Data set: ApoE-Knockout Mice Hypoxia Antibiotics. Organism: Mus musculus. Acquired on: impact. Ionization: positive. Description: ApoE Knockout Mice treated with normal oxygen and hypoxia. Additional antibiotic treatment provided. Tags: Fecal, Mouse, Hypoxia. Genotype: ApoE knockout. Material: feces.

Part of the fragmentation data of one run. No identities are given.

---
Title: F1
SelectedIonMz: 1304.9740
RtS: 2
mz_values: [701.961, 703.959, 683.952, 1304.973, 711.949, 702.954, 685.959, 704.962, 713.943, 726.959, 683.872, 681.963, 686.772, 308.849, 858.286, 1093.384, 565.221, 682.036, 704.556, 663.951, 711.878]
intensity_values: [100, 53, 40, 31, 25, 19, 14, 9, 9, 7, 6, 5, 5, 5, 5, 5, 4, 4, 4, 4, 4]

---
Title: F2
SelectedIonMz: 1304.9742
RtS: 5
mz_values: [701.962, 703.958, 1304.964, 683.949, 685.954, 702.964, 711.955, 713.956, 622.024, 684.957, 581.990, 683.882, 704.962, 367.137, 685.903, 705.963, 512.187, 623.012, 705.418, 999.304, 686.935, 286.089, 1077.500, 724.966]
intensity_values: [100, 56, 27, 26, 21, 17, 16, 16, 8, 8, 7, 6, 6, 6, 6, 6, 5, 5, 5, 5, 5, 5, 5, 4]

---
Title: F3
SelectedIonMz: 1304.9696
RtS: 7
mz_values: [701.960, 703.959, 1304.962, 683.946, 685.948, 702.958, 711.956, 713.955, 704.961, 681.967, 638.417, 686.939, 641.011, 704.302, 724.960, 701.808, 703.832, 712.678]
intensity_values: [100, 40, 37, 32, 23, 22, 20, 17, 13, 6, 6, 5, 5, 5, 5, 5, 4, 4]

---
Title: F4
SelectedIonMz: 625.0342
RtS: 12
mz_values: [622.028, 623.031, 540.006, 558.016, 477.987, 541.007, 455.986, 475.992]
intensity_values: [100, 37, 15, 7, 7, 5, 5, 5]

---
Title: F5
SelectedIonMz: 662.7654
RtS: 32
mz_values: [274.091, 204.087, 167.035, 197.045, 189.123, 121.029, 292.101, 126.056, 186.078, 215.056, 270.145, 377.201, 144.067, 495.186, 138.053, 256.081, 189.086, 150.055, 232.080, 196.061, 179.035, 214.072, 288.154, 205.088, 359.192, 378.198, 166.050, 182.044]
intensity_values: [100, 42, 32, 29, 28, 26, 23, 23, 22, 19, 18, 15, 15, 15, 15, 15, 14, 13, 13, 12, 11, 10, 10, 9, 9, 9, 8, 8]

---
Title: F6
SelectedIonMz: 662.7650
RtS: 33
mz_values: [274.091, 167.034, 204.087, 197.044, 292.101, 186.076, 256.081, 189.123, 121.028, 126.054, 270.146, 196.062, 179.034, 275.095, 138.055, 214.071, 215.056, 189.087, 144.064, 168.066, 377.202, 276.095, 187.083, 151.039, 232.083, 366.136, 171.077, 293.106]
intensity_values: [100, 48, 41, 28, 27, 27, 23, 23, 22, 21, 20, 17, 17, 16, 15, 15, 15, 13, 11, 10, 10, 9, 9, 9, 9, 8, 7, 7]

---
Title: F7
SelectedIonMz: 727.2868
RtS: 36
mz_values: [274.091, 506.243, 256.083, 204.086, 292.103, 197.045, 167.034, 300.121, 417.197, 186.074, 215.054, 399.189, 126.055, 179.033, 214.072, 189.124, 198.048, 275.095, 121.030, 389.205, 282.105, 495.173, 318.131, 507.239, 138.054, 201.123, 381.175, 172.067]
intensity_values: [100, 40, 39, 38, 33, 30, 24, 23, 22, 20, 18, 18, 17, 15, 15, 14, 14, 14, 14, 13, 12, 11, 11, 10, 10, 9, 9, 9]

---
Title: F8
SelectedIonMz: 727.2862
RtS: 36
mz_values: [274.092, 167.033, 204.086, 197.042, 300.120, 399.187, 506.242, 126.055, 292.102, 121.029, 275.096, 196.060, 318.129, 215.055, 151.040, 417.194, 256.078, 179.035, 186.076, 290.170, 198.049, 371.194, 214.075, 201.126, 232.081, 293.103, 138.056, 507.250]
intensity_values: [100, 33, 28, 25, 21, 19, 19, 18, 16, 15, 15, 14, 13, 13, 12, 11, 11, 10, 10, 9, 9, 9, 8, 8, 8, 8, 8, 8]

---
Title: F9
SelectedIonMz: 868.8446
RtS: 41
mz_values: [274.091, 292.100, 789.362, 204.086, 555.240, 573.250, 186.079, 197.042, 790.360, 217.119, 167.034, 275.096, 495.180, 138.055, 556.243, 179.033, 603.298, 168.068, 318.160, 366.136, 574.247, 256.078, 171.111, 232.083, 276.099, 205.093, 214.073, 198.047]
intensity_values: [100, 30, 29, 28, 26, 26, 21, 17, 17, 15, 14, 13, 13, 12, 12, 11, 11, 9, 9, 9, 9, 8, 8, 8, 7, 7, 7, 7]

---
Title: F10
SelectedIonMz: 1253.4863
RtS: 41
mz_values: [204.086, 274.092, 292.102, 186.075, 495.180, 306.165, 509.246, 800.343, 189.087, 366.138, 657.235, 168.067, 962.390, 275.093, 144.069, 948.316, 126.054, 1253.490, 496.176, 963.388, 205.089, 801.339, 307.168, 167.035, 348.101, 528.193, 949.324, 459.163]
intensity_values: [100, 61, 55, 50, 48, 45, 32, 22, 22, 19, 15, 14, 14, 12, 11, 10, 10, 10, 10, 9, 9, 7, 7, 6, 6, 6, 6, 6]

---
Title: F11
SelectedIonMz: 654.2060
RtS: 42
mz_values: [274.091, 167.033, 563.164, 420.057, 138.055, 292.103, 172.070, 197.044, 121.029, 316.058, 189.090, 186.077, 275.096, 179.035, 196.061, 214.065, 348.105, 204.087, 215.053, 298.046, 416.079, 318.031, 286.041, 418.065, 317.063, 608.112, 261.098, 256.088]
intensity_values: [100, 49, 45, 41, 36, 33, 31, 30, 28, 27, 26, 24, 22, 22, 22, 22, 22, 21, 20, 19, 19, 18, 18, 18, 17, 17, 17, 16]

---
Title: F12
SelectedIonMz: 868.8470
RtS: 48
mz_values: [274.092, 292.102, 789.359, 204.086, 555.238, 573.251, 167.034, 603.298, 197.044, 275.092, 217.119, 215.055, 790.360, 126.055, 186.076, 196.060, 556.243, 256.083, 179.036, 385.172, 369.177, 622.023, 366.139, 537.223, 121.028, 232.085, 387.188, 168.066]
intensity_values: [100, 31, 26, 25, 23, 23, 23, 16, 15, 14, 14, 13, 13, 12, 11, 10, 10, 9, 9, 8, 8, 8, 8, 7, 7, 7, 7, 7]

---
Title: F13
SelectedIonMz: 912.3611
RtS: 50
mz_values: [274.091, 292.100, 660.281, 876.390, 167.034, 204.086, 275.094, 256.082, 217.118, 877.396, 642.267, 186.073, 661.290, 232.080, 197.045, 168.065, 138.055, 624.261, 126.055, 603.299, 199.107, 495.179]
intensity_values: [100, 30, 24, 21, 16, 14, 10, 9, 9, 8, 8, 7, 7, 7, 7, 6, 6, 6, 5, 5, 4, 4]

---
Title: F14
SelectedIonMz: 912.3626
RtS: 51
mz_values: [274.091, 292.102, 660.284, 876.392, 204.086, 275.095, 197.044, 642.271, 167.034, 661.284, 877.402, 179.035, 256.082, 186.073, 215.050, 603.299, 878.400, 217.119, 624.261, 643.275, 138.055, 366.140, 150.053, 625.260, 232.082, 121.028, 495.184, 126.056]
intensity_values: [100, 39, 33, 33, 25, 22, 22, 16, 15, 13, 12, 12, 12, 11, 11, 11, 9, 9, 8, 8, 8, 7, 7, 6, 6, 6, 6, 6]

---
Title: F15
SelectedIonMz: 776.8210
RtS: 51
mz_values: [274.091, 197.045, 167.034, 605.308, 256.081, 204.083, 516.267, 399.187, 292.102, 488.271, 275.096, 126.054, 144.068, 179.033, 186.077, 498.254, 121.028, 138.054, 606.318, 366.138, 196.062, 214.068, 377.199, 517.261, 201.121, 229.120, 250.089, 293.106]
intensity_values: [100, 34, 24, 23, 22, 21, 21, 20, 19, 19, 18, 16, 14, 13, 13, 13, 12, 12, 12, 11, 10, 10, 10, 9, 9, 9, 9, 9]

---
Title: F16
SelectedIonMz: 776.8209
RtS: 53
mz_values: [274.092, 292.102, 605.311, 167.033, 516.266, 204.086, 197.043, 215.058, 275.096, 256.080, 196.059, 606.319, 399.188, 201.120, 186.075, 400.189, 498.251, 214.072, 417.198, 121.029, 229.117, 517.265, 607.317, 270.146, 366.143, 126.055, 138.054, 179.033]
intensity_values: [100, 27, 25, 15, 14, 14, 14, 13, 12, 12, 12, 11, 11, 11, 10, 10, 10, 10, 10, 9, 9, 8, 7, 7, 7, 7, 7, 7]

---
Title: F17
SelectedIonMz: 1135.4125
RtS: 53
mz_values: [274.090, 204.086, 366.139, 138.055, 292.101, 168.065, 275.095, 657.234, 293.105, 186.075, 528.194, 197.043, 139.056, 169.069, 214.068, 167.034, 857.321, 256.080, 658.243, 232.083, 205.088, 215.055, 367.137, 366.075, 163.061, 226.072, 98.064, 96.046]
intensity_values: [100, 99, 63, 35, 33, 32, 20, 19, 17, 16, 15, 14, 13, 10, 10, 10, 9, 9, 9, 9, 8, 8, 8, 7, 7, 7, 6, 6]

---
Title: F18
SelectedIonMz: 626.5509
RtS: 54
mz_values: [623.030, 624.033, 274.093, 144.066, 121.029, 197.042, 186.075, 196.062, 138.055, 214.073, 167.033, 232.077, 292.104, 541.004, 204.087, 126.054, 151.040, 567.196, 168.067, 96.046, 542.007, 150.056, 625.041, 182.048, 455.991, 256.078, 560.019, 533.122]
intensity_values: [100, 81, 56, 39, 31, 28, 27, 26, 24, 24, 22, 20, 20, 18, 16, 16, 14, 14, 14, 13, 13, 13, 13, 12, 11, 11, 10, 10]

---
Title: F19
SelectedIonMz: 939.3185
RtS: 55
mz_values: [204.087, 274.090, 567.199, 186.073, 292.101, 366.142, 168.064, 138.053, 567.704, 648.219, 197.044, 648.726, 568.203, 256.082, 649.223, 126.055, 930.324, 794.269, 466.157, 205.086, 166.055, 558.176, 217.121, 495.178, 570.689, 293.116, 232.084, 559.214]
intensity_values: [100, 84, 47, 30, 29, 27, 26, 23, 23, 21, 21, 21, 21, 20, 19, 18, 18, 17, 15, 15, 15, 13, 13, 13, 13, 12, 12, 12]

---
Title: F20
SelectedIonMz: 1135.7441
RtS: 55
mz_values: [274.092, 204.087, 366.137, 292.103, 138.055, 168.065, 186.077, 275.095, 167.033, 126.054, 197.043, 657.235, 528.194, 367.139, 205.088, 690.246, 495.181, 169.072, 196.061, 256.085, 168.035, 957.394, 476.124, 755.275, 857.291, 232.083, 874.350, 435.196]
intensity_values: [100, 62, 49, 41, 37, 31, 19, 17, 15, 15, 14, 13, 12, 11, 11, 10, 9, 9, 9, 8, 8, 8, 7, 7, 7, 7, 7, 7]

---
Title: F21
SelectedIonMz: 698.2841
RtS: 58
mz_values: [274.092, 234.108, 167.034, 292.102, 197.046, 179.032, 204.086, 215.137, 121.027, 275.094, 256.081, 196.060, 448.240, 186.072, 126.054, 187.146, 449.234, 214.067, 232.084, 430.228, 219.134, 168.064, 216.097, 184.055, 435.211, 215.054, 495.178, 198.047]
intensity_values: [100, 57, 49, 43, 37, 36, 34, 33, 32, 26, 25, 23, 20, 20, 18, 18, 18, 17, 17, 16, 16, 15, 15, 15, 14, 14, 14, 13]

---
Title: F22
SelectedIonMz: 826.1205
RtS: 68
mz_values: [622.031, 188.070, 623.029, 179.029, 205.093, 540.013, 189.074, 525.130, 204.088, 146.059, 477.984, 274.096, 643.944, 792.227, 402.116, 648.652, 111.043, 144.070, 186.032, 624.088, 256.128, 416.068, 168.065, 185.077, 203.057, 376.135]
intensity_values: [100, 55, 27, 7, 7, 7, 6, 6, 5, 5, 5, 5, 5, 5, 5, 4, 4, 4, 4, 4, 4, 4, 4, 4, 4, 4]

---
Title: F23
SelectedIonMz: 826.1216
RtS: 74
mz_values: [622.028, 188.072, 623.040, 205.096, 168.055, 146.062, 508.651, 274.092, 189.078, 624.025, 214.059, 308.943, 533.974, 309.864, 558.023, 364.117, 561.625, 447.048, 206.100, 621.593, 644.009, 409.174, 217.000, 495.178, 507.008]
intensity_values: [100, 65, 19, 13, 7, 7, 6, 6, 6, 6, 5, 5, 5, 5, 5, 5, 5, 4, 4, 4, 4, 4, 4, 4, 4]

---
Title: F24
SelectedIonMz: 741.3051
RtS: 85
mz_values: [274.092, 534.273, 186.078, 324.136, 292.101, 168.061, 229.123, 161.096, 121.029, 197.046, 126.053, 179.036, 204.083, 307.106, 306.169, 275.097, 325.137, 399.188, 495.186, 215.054, 196.063, 172.060, 214.068, 270.147, 598.008, 201.119, 417.186, 602.019]
intensity_values: [100, 33, 31, 28, 25, 20, 19, 19, 18, 18, 17, 17, 17, 17, 16, 16, 16, 15, 15, 14, 13, 13, 13, 13, 13, 13, 13, 13]

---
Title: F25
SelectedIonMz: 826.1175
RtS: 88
mz_values: [622.028, 188.070, 623.031, 205.102, 274.087, 204.084, 189.073, 324.146, 624.026, 186.074, 138.056, 539.994, 190.079, 477.999]
intensity_values: [100, 41, 12, 11, 9, 7, 6, 6, 6, 6, 5, 5, 4, 4]

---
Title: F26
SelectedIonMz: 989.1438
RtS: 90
mz_values: [324.137, 368.128, 307.111, 325.139, 279.116, 175.086, 191.083, 106.065, 308.109, 189.070, 174.058, 151.086, 261.103, 204.089, 209.090, 134.060, 138.056, 351.098, 160.043, 201.067, 173.050, 192.062, 310.111, 147.089]
intensity_values: [100, 40, 33, 26, 19, 19, 16, 16, 12, 12, 12, 10, 9, 8, 8, 8, 7, 7, 6, 6, 6, 4, 4, 4]

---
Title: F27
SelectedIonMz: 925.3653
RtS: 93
mz_values: [324.137, 534.275, 274.091, 307.110, 204.087, 325.139, 292.102, 368.125, 495.181, 186.075, 535.281, 737.351, 326.132, 106.063, 306.167, 174.057, 175.087, 209.088, 189.068, 275.095, 229.119, 160.042, 261.104, 151.087, 121.027, 219.133, 366.139, 279.113]
intensity_values: [100, 60, 50, 33, 29, 28, 25, 25, 24, 21, 21, 16, 16, 14, 14, 13, 13, 11, 11, 11, 10, 10, 10, 10, 10, 9, 9, 9]

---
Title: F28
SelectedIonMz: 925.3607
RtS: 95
mz_values: [324.136, 534.276, 274.091, 307.110, 204.087, 292.102, 368.125, 325.140, 175.087, 535.276, 174.058, 495.181, 657.234, 306.167, 186.076, 275.093, 279.116, 261.106, 151.087, 737.357, 106.065, 516.270, 209.092, 191.085, 366.139, 308.114, 229.119, 417.199]
intensity_values: [100, 48, 36, 34, 27, 25, 25, 21, 17, 13, 13, 12, 11, 11, 10, 10, 10, 9, 9, 9, 9, 8, 8, 7, 7, 7, 7, 6]

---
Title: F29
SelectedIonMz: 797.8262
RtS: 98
mz_values: [274.091, 316.101, 292.102, 197.043, 605.314, 167.034, 204.084, 179.033, 256.083, 186.076, 516.267, 498.255, 334.113, 399.186, 151.040, 214.073, 417.199, 232.078, 126.055, 229.122, 298.089, 182.043, 215.055, 377.202, 201.121, 275.095, 138.054, 400.191]
intensity_values: [100, 45, 41, 37, 35, 33, 33, 26, 25, 23, 19, 19, 18, 17, 16, 14, 14, 14, 13, 12, 12, 11, 11, 10, 9, 9, 9, 9]

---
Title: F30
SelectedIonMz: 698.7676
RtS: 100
mz_values: [274.091, 292.102, 197.044, 167.034, 204.086, 449.205, 316.133, 186.076, 247.111, 179.034, 121.029, 126.054, 256.081, 446.259, 275.094, 495.181, 334.142, 214.071, 366.139, 232.081, 228.135, 168.064, 215.055, 185.091, 203.103, 196.060, 104.053, 219.134]
intensity_values: [100, 29, 28, 25, 25, 22, 16, 16, 16, 15, 13, 12, 12, 11, 10, 10, 10, 10, 9, 8, 8, 8, 7, 7, 7, 7, 6, 6]

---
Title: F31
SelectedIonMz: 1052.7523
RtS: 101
mz_values: [274.091, 204.086, 292.102, 186.076, 366.137, 197.044, 256.079, 179.033, 324.134, 167.031, 495.180, 275.095, 138.055, 126.055, 657.236, 144.066, 196.060, 198.048, 121.028, 205.088, 530.282, 168.062, 325.143, 308.113, 496.196, 151.040, 215.055, 144.103]
intensity_values: [100, 59, 42, 34, 21, 18, 17, 17, 16, 15, 15, 14, 12, 10, 9, 9, 8, 8, 8, 8, 7, 7, 6, 6, 6, 6, 5, 5]

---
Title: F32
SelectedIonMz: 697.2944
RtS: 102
mz_values: [274.091, 204.086, 197.045, 292.102, 167.034, 247.110, 256.081, 275.095, 186.076, 446.258, 196.060, 126.054, 121.028, 449.204, 179.034, 215.056, 316.130, 228.132, 219.133, 232.082, 185.091, 214.071, 138.055, 334.144, 151.039, 154.049, 366.138, 495.180]
intensity_values: [100, 32, 31, 29, 28, 22, 18, 17, 17, 15, 15, 15, 15, 14, 13, 13, 12, 12, 11, 10, 10, 10, 10, 8, 8, 8, 8, 7]

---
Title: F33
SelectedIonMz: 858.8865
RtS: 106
mz_values: [274.092, 769.445, 204.086, 292.102, 167.034, 770.446, 275.096, 197.045, 656.358, 138.054, 214.071, 366.143, 100.076, 121.027, 144.101, 186.076, 238.071, 256.080, 126.052, 168.064, 211.141, 308.197, 196.062, 771.446, 208.062, 215.054, 232.083, 559.312]
intensity_values: [100, 56, 25, 24, 21, 20, 19, 18, 15, 14, 11, 10, 10, 10, 10, 9, 9, 9, 9, 8, 7, 7, 7, 7, 6, 6, 6, 6]

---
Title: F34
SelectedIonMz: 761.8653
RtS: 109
mz_values: [274.091, 204.086, 186.076, 167.033, 197.044, 126.054, 292.102, 751.431, 144.067, 733.421, 174.056, 138.055, 121.029, 308.194, 183.150, 753.413, 168.067, 211.142, 214.069, 650.381, 215.055, 256.080, 196.059, 638.354, 293.104, 232.082, 275.093, 184.059]
intensity_values: [100, 48, 43, 36, 33, 32, 27, 27, 25, 25, 22, 22, 20, 18, 17, 17, 17, 17, 16, 16, 15, 14, 14, 13, 13, 13, 13, 13]

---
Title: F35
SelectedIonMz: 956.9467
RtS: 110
mz_values: [274.091, 292.101, 204.086, 167.033, 186.075, 275.095, 256.081, 197.044, 751.432, 215.138, 126.054, 215.056, 293.104, 495.178, 179.033, 752.434, 214.073, 604.295, 121.028, 650.382, 166.050, 366.136, 211.145]
intensity_values: [100, 37, 28, 20, 14, 12, 12, 12, 10, 7, 7, 7, 7, 6, 6, 6, 5, 5, 5, 4, 4, 4, 4]

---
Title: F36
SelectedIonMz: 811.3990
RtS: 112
mz_values: [274.092, 204.086, 186.076, 126.055, 167.034, 215.139, 292.102, 197.044, 751.433, 138.054, 275.095, 144.065, 168.065, 121.028, 211.144, 256.080, 650.385, 752.435, 308.197, 215.056, 638.352, 495.181, 232.082, 179.034, 366.141, 733.418, 183.150, 214.070]
intensity_values: [100, 51, 37, 34, 25, 25, 24, 24, 22, 18, 16, 13, 12, 11, 11, 10, 9, 9, 9, 9, 8, 8, 8, 8, 7, 7, 7, 7]

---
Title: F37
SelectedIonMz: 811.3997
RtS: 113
mz_values: [274.092, 204.086, 186.076, 167.034, 126.055, 751.433, 292.102, 215.138, 138.055, 197.044, 179.033, 144.065, 275.093, 256.082, 168.064, 752.433, 196.061, 121.029, 211.143, 638.353, 214.071, 308.199, 215.056, 232.081, 366.136, 151.038, 495.183, 183.150]
intensity_values: [100, 69, 47, 35, 34, 33, 30, 29, 22, 21, 19, 17, 17, 14, 13, 12, 11, 11, 11, 11, 10, 10, 10, 9, 9, 8, 8, 8]

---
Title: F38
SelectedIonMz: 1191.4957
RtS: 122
mz_values: [462.267, 498.287, 480.276, 463.269, 481.280, 499.290, 516.298, 1013.579, 1031.587, 337.251, 464.266, 482.279, 1111.545, 1014.580, 1032.591, 478.260, 500.290]
intensity_values: [100, 61, 56, 30, 19, 18, 14, 13, 12, 11, 8, 6, 6, 6, 6, 5, 5]

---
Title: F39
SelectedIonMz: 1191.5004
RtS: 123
mz_values: [462.267, 480.276, 498.287, 463.270, 481.280, 499.289, 516.297, 1013.577, 1031.587, 337.252, 464.268, 1032.596, 1111.543, 1014.581, 1112.548, 500.288, 517.300, 482.280]
intensity_values: [100, 67, 58, 31, 19, 16, 15, 13, 12, 10, 9, 8, 7, 7, 5, 5, 5, 4]

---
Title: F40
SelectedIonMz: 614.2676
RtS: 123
mz_values: [462.266, 337.251, 463.268, 480.275, 338.256, 319.241, 126.022, 208.063, 227.142, 464.267, 481.277, 498.287, 213.164, 227.180]
intensity_values: [100, 47, 30, 14, 13, 11, 11, 8, 8, 8, 6, 5, 5, 4]

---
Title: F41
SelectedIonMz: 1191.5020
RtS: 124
mz_values: [462.267, 480.277, 498.286, 463.269, 481.280, 499.291, 516.299, 337.251, 1013.572, 1031.593, 1014.583, 464.270, 482.279, 1111.547, 1032.595, 517.299, 500.285, 1112.551, 995.568, 1033.590]
intensity_values: [100, 98, 65, 33, 30, 22, 19, 16, 16, 13, 10, 8, 8, 8, 7, 6, 5, 5, 5, 4]

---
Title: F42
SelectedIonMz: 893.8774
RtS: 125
mz_values: [462.266, 480.277, 463.270, 337.252, 481.283, 319.242, 499.291, 476.248, 498.281, 338.252, 161.053, 208.060, 284.105, 333.216, 494.258, 512.271, 213.161, 352.152, 376.220, 375.143, 215.137, 227.178, 209.131, 491.236, 229.156, 477.242, 126.023, 381.111]
intensity_values: [100, 86, 58, 51, 33, 20, 17, 16, 15, 15, 15, 14, 14, 14, 13, 13, 13, 13, 13, 12, 12, 12, 12, 12, 11, 11, 11, 11]

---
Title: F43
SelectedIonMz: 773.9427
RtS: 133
mz_values: [462.266, 480.276, 337.252, 463.269, 498.287, 481.279, 464.267, 319.241, 338.255, 126.022, 227.143, 516.296]
intensity_values: [100, 35, 30, 29, 12, 11, 9, 8, 7, 6, 5, 4]

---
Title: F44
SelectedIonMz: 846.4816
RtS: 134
mz_values: [462.266, 337.253, 463.271, 480.275, 464.269, 267.174, 498.286, 481.279, 338.256, 331.187, 268.177, 126.020, 227.140, 319.243]
intensity_values: [100, 30, 29, 27, 13, 11, 8, 8, 7, 6, 4, 4, 4, 4]

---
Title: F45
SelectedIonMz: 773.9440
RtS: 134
mz_values: [462.266, 337.252, 480.276, 463.271, 481.278, 498.290, 464.265, 126.022, 338.254, 227.145, 319.241, 208.063, 199.149, 516.299, 241.196, 534.202, 499.289]
intensity_values: [100, 38, 33, 31, 16, 13, 12, 10, 9, 9, 9, 7, 6, 6, 4, 4, 4]

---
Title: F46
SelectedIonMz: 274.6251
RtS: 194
mz_values: [214.939, 184.073, 256.004, 237.992, 196.930, 104.107, 125.001, 188.925, 206.932, 178.920, 216.978, 252.953, 170.916, 270.969, 232.951, 146.975, 222.945, 164.985, 151.018, 86.092, 162.949, 121.098, 213.948, 190.961, 152.901, 197.025, 210.915, 185.084]
intensity_values: [100, 61, 51, 46, 46, 40, 38, 31, 26, 24, 23, 22, 21, 20, 20, 20, 18, 16, 16, 15, 15, 14, 14, 14, 13, 13, 13, 12]

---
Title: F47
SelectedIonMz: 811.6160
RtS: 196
mz_values: [494.323, 184.073, 104.107, 495.326, 476.315, 185.076, 496.333, 258.107, 311.263]
intensity_values: [100, 79, 32, 32, 11, 6, 5, 4, 4]

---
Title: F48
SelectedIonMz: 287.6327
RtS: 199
mz_values: [256.002, 237.992, 214.941, 196.929, 184.074, 274.013, 232.951, 252.955, 270.964, 178.919, 188.926, 124.997, 104.107, 226.940, 170.909, 198.113, 206.930, 215.946, 227.198, 257.003, 182.097, 240.097, 228.207, 197.114, 222.950, 254.009, 221.996, 231.930]
intensity_values: [100, 79, 61, 48, 44, 41, 41, 36, 31, 28, 28, 24, 22, 22, 20, 20, 20, 20, 16, 16, 14, 13, 13, 13, 12, 12, 12, 12]

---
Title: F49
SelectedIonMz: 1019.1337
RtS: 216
mz_values: [496.339, 104.107, 184.073, 497.343, 1019.133, 653.358, 478.328, 550.260, 518.321, 519.324, 498.346, 654.361, 105.110, 520.329, 460.252, 459.248]
intensity_values: [100, 54, 44, 24, 20, 12, 11, 11, 8, 8, 6, 5, 5, 5, 4, 4]

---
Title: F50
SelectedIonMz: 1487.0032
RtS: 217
mz_values: [496.339, 991.670, 497.343, 992.671, 104.107, 184.073, 993.679, 498.346]
intensity_values: [100, 36, 28, 19, 12, 12, 9, 6]

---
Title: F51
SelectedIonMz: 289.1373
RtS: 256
mz_values: [180.080, 181.084, 188.925, 170.913, 190.965, 213.957, 195.947, 206.936, 208.929, 226.941, 228.972, 136.929, 231.966, 177.936, 192.962, 133.995, 271.119, 214.943, 269.980, 244.949, 287.152, 172.952, 179.073, 167.029, 167.062, 104.106, 194.973, 112.987]
intensity_values: [100, 29, 28, 26, 26, 20, 13, 12, 9, 9, 8, 7, 7, 7, 6, 6, 6, 5, 5, 5, 5, 5, 5, 5, 5, 4, 4, 4]
